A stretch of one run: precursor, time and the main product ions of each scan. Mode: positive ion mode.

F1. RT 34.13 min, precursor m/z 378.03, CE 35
309.98 100

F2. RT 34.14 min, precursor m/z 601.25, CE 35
294.30 6
308.28 2
326.16 53
352.27 14
369.22 2
472.19 100
583.17 4

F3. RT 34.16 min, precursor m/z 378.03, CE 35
309.97 100

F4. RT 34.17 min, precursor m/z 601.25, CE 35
294.23 6
326.15 53
352.19 15
369.22 2
472.20 100
583.15 5

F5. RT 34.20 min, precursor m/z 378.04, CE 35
309.97 100

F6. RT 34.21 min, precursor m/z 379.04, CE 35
309.99 29
310.98 100

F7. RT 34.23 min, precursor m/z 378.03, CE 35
309.97 100

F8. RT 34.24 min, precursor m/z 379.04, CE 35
310.01 32
310.98 100

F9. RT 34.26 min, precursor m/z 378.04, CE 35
309.96 100

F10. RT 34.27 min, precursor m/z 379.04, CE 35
310.02 31
310.99 100

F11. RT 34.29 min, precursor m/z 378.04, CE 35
309.96 100

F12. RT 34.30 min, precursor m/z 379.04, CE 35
309.98 30
310.99 100

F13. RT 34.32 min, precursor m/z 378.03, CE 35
309.99 100

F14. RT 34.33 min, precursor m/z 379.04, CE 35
310.00 31
311.00 100

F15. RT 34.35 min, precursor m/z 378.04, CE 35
309.98 100

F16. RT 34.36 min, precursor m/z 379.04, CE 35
310.00 31
310.98 100

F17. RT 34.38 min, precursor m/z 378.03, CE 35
309.95 100

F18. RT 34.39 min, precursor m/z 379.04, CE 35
310.00 32
310.99 100

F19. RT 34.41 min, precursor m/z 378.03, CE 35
309.96 100

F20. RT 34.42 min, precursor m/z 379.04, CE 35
310.02 29
310.99 100

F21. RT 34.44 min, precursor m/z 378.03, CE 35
309.97 100

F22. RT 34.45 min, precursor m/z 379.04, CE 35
310.01 31
310.98 100

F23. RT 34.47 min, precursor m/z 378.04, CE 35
309.94 100

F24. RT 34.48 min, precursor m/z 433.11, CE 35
271.12 100

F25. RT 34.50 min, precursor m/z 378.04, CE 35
309.97 100

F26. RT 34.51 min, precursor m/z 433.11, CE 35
271.13 100

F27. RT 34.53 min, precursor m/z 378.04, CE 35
309.98 100

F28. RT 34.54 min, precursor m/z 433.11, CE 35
271.07 100

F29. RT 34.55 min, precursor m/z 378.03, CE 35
309.96 100

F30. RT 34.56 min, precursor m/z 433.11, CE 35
271.09 100
415.10 3

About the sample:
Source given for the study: Jatropha curcas
Mass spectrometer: LTQ-FT (Thermo Fisher Scientific)
Run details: organism: Jatropha curcas; isolate: KDRI2022_MSR1_SSP003; tissue: leaf
Data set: Jatropha curcas leaf metabolite analysis
Repository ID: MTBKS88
